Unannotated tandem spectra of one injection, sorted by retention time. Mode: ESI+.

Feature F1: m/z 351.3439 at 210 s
> 30 %: m/z 147.123; 229.887; 243.049; 252.056; 253.802; 272.019; 275.027; 275.777; 276.071; 278.858; 293.135; 310.887; 315.967; 349.195
10–30 %: m/z 236.214

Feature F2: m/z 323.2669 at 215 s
> 30 %: m/z 98.975; 150.065; 165.060; 166.058; 181.060; 199.112; 199.949; 212.860; 261.175; 267.259; 268.063; 271.176; 278.065; 281.009; 285.281; 291.173; 303.150; 307.050; 307.193; 311.076; 321.170; 321.241

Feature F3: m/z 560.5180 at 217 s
> 30 %: m/z 195.072; 239.180; 295.142; 297.972; 363.139; 443.011; 447.066; 460.263; 489.235; 515.904; 516.600; 517.944; 530.591; 546.592; 557.821; 557.870; 558.334
10–30 %: m/z 281.129; 381.125; 418.100; 444.969; 477.210

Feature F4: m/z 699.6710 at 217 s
> 30 %: m/z 109.060; 135.090; 272.131; 336.241; 343.095; 355.107; 385.210; 413.762; 473.137; 481.209; 501.168; 543.085; 553.705; 566.362; 621.618; 656.148; 690.251; 696.313; 696.376; 697.244; 697.388; 697.532

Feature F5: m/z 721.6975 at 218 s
> 30 %: m/z 210.870; 211.104; 233.202; 249.123; 313.104; 357.285; 358.150; 377.201; 417.872; 443.249; 463.256; 478.228; 503.906; 628.857; 678.963; 686.095; 712.791; 718.177; 718.231; 718.759; 718.937; 719.413

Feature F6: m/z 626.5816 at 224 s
> 30 %: m/z 116.061; 181.046; 209.114; 228.149; 265.161; 322.083; 330.920; 406.251; 408.862; 428.185; 441.147; 445.107; 462.173; 513.150; 550.110; 567.267; 567.324; 611.347; 615.847; 623.869; 624.360; 624.823

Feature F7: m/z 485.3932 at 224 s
> 30 %: m/z 100.992; 137.058; 157.087; 161.017; 213.107; 214.915; 316.175; 328.784; 339.104; 340.123; 353.077; 354.900; 417.453; 423.983; 441.044; 441.153; 442.151; 456.178; 468.224; 471.200; 482.257; 483.261

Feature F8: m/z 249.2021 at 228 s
> 30 %: m/z 87.910; 96.032; 107.049; 123.077; 145.057; 159.001; 168.960; 173.127; 174.975; 176.928; 180.904; 181.086; 188.019; 207.056; 207.102; 208.916; 217.090; 219.065; 220.121; 233.177; 243.129; 244.845

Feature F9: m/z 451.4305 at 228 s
> 30 %: m/z 144.076; 155.094; 174.888; 202.053; 208.071; 210.019; 221.134; 251.086; 251.121; 256.163; 266.157; 294.212; 303.080; 331.217; 339.217; 383.307; 391.161; 400.942; 424.016; 432.085; 433.228; 449.244

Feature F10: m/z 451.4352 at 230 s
> 30 %: m/z 151.071; 177.052; 199.120; 208.137; 210.111; 242.001; 243.139; 243.160; 244.049; 255.059; 270.122; 295.149; 333.227; 335.187; 337.201; 345.110; 355.126; 393.677; 406.990; 432.234; 435.234; 449.054

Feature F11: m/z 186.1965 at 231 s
> 30 %: m/z 99.963; 107.087; 121.106; 128.090; 142.947; 143.959; 145.104; 145.953; 149.094
10–30 %: m/z 114.964; 115.963; 128.952; 141.000
≤ 10 %: m/z 153.954

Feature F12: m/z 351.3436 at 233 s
> 30 %: m/z 123.080; 168.136; 171.935; 181.065; 185.802; 206.133; 209.169; 211.128; 217.079; 232.115; 234.922; 273.287; 285.274; 287.946; 310.164; 325.118; 333.060; 334.204; 342.108; 349.170; 349.201
10–30 %: m/z 332.751

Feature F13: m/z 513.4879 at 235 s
> 30 %: m/z 124.080; 168.103; 177.113; 188.063; 209.152; 210.112; 219.068; 221.140; 223.160; 243.154; 252.141; 257.818; 267.148; 272.820; 287.180; 309.187; 332.961; 347.050; 470.238; 494.220; 506.299; 511.977

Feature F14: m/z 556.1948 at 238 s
> 30 %: m/z 124.049; 203.070; 219.189; 232.137; 239.067; 254.139; 265.161; 276.174; 287.993; 289.176; 313.133; 339.005; 364.995; 383.105; 394.202; 442.128; 463.137; 520.179; 542.988; 549.341; 553.334; 553.986

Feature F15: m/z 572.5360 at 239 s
> 30 %: m/z 127.074; 134.093; 199.120; 210.111; 254.145; 261.126; 301.866; 412.241; 419.757; 427.111; 450.096; 464.281; 513.114; 537.314; 544.296; 549.984; 553.330; 555.669; 564.668; 569.516; 570.335; 570.994

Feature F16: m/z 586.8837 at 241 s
> 30 %: m/z 135.104; 145.076; 148.085; 163.112; 226.086; 253.137; 276.157; 283.148; 287.180; 358.068; 469.082; 481.161; 489.178; 545.170; 555.308; 555.523; 577.679; 579.656; 584.649; 585.009; 585.049; 585.348

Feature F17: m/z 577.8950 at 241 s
> 30 %: m/z 133.069; 149.123; 177.113; 207.062; 219.124; 229.079; 243.151; 265.169; 309.199; 335.187; 357.142; 372.089; 400.174; 440.135; 466.148; 481.196; 489.169; 522.323; 531.917; 543.331; 575.000; 575.291

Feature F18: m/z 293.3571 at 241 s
> 30 %: m/z 140.106; 142.125; 151.108; 151.142; 160.134; 167.915; 216.856; 258.141; 274.147; 274.218; 275.083; 291.228
10–30 %: m/z 116.104; 217.014; 275.185; 277.189
≤ 10 %: m/z 115.961; 134.935

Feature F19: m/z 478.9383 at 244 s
> 30 %: m/z 177.108; 219.124; 221.146; 256.829; 418.055; 472.255; 473.527; 474.025; 477.280
10–30 %: m/z 133.088; 137.061; 155.098; 163.110; 193.112; 249.120; 251.184; 417.246; 443.220; 447.141; 461.267; 470.747; 471.719

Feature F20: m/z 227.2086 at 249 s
> 30 %: m/z 128.950; 140.054; 142.980; 143.960; 165.063; 167.070; 167.140; 169.095; 169.121; 171.117; 183.155; 184.125; 184.963; 185.093; 186.971; 188.009; 195.120; 210.161; 225.100; 225.124; 225.145; 225.184

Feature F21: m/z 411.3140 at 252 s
> 30 %: m/z 181.047; 190.053; 235.170; 250.945; 255.120; 264.100; 267.096; 268.865; 308.936; 323.224; 337.242; 339.211; 340.216; 346.243; 360.237; 373.223; 374.235; 375.271; 382.132; 383.230; 394.950; 405.342

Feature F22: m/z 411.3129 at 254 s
> 30 %: m/z 104.061; 107.089; 122.084; 140.073; 143.001; 151.074; 181.060; 207.192; 208.081; 211.128; 236.080; 252.182; 264.094; 268.940; 281.854; 301.079; 312.025; 343.937; 375.259; 396.114; 408.683; 409.245

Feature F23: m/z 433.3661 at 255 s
> 30 %: m/z 95.054; 125.062; 127.005; 156.070; 183.068; 189.026; 227.123; 228.126; 246.780; 289.167; 295.129; 319.144; 329.132; 331.226; 369.244; 375.217; 391.065; 402.216; 403.134; 411.294; 413.238; 431.222

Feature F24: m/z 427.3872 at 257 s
> 30 %: m/z 117.065; 144.079; 147.119; 158.962; 181.055; 194.049; 207.097; 210.092; 221.133; 222.220; 223.125; 237.020; 242.015; 262.960; 325.102; 325.654; 369.183; 387.148; 393.197; 393.264; 411.237; 425.252

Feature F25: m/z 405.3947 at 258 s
> 30 %: m/z 245.136; 369.228; 387.238; 388.237
10–30 %: m/z 123.016; 171.102; 171.130; 193.063; 217.140; 245.211; 246.136; 316.074; 321.224; 336.148; 344.196; 348.150; 363.114; 373.162; 373.651; 386.318; 389.237; 389.281

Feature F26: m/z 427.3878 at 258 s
> 30 %: m/z 124.051; 193.058; 213.068; 229.071; 231.075; 239.117; 240.106; 285.074; 292.299; 338.165; 381.228; 395.279; 398.145; 406.209; 406.253; 423.338; 425.252; 425.466
10–30 %: m/z 143.085; 250.064; 361.152; 395.449

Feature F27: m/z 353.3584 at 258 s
> 30 %: m/z 132.985; 142.189; 160.126; 169.083; 185.972; 239.028; 240.075; 250.996; 274.033; 334.104; 334.228; 351.175; 351.213; 351.257; 351.652
10–30 %: m/z 225.970; 235.130; 304.126; 335.229; 336.772

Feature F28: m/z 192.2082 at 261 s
> 30 %: m/z 96.951; 119.049; 119.085; 120.058; 123.001; 137.962; 144.947; 149.966; 149.991; 151.937; 151.964; 155.110; 159.118; 161.054; 162.114; 167.979; 171.118; 175.142; 175.991; 180.109; 187.967; 190.084

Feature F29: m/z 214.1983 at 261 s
> 30 %: m/z 125.109; 125.983; 153.089; 153.124; 174.014; 174.080; 174.991; 183.085; 196.123

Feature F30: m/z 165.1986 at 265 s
> 30 %: m/z 111.119; 138.124
10–30 %: m/z 95.089; 97.992; 106.034; 111.138; 112.120; 120.058; 121.104; 122.015; 125.984; 135.082; 147.028; 152.961; 158.053
≤ 10 %: m/z 109.054; 147.059

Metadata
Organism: Homo sapiens
Acquired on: maXis
Method: electrospray ionization (positive), C18 reverse phase, maXis Impact
Material: skin swab
Clinical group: healthy
Extract: ethanol-water (1:1)
Title: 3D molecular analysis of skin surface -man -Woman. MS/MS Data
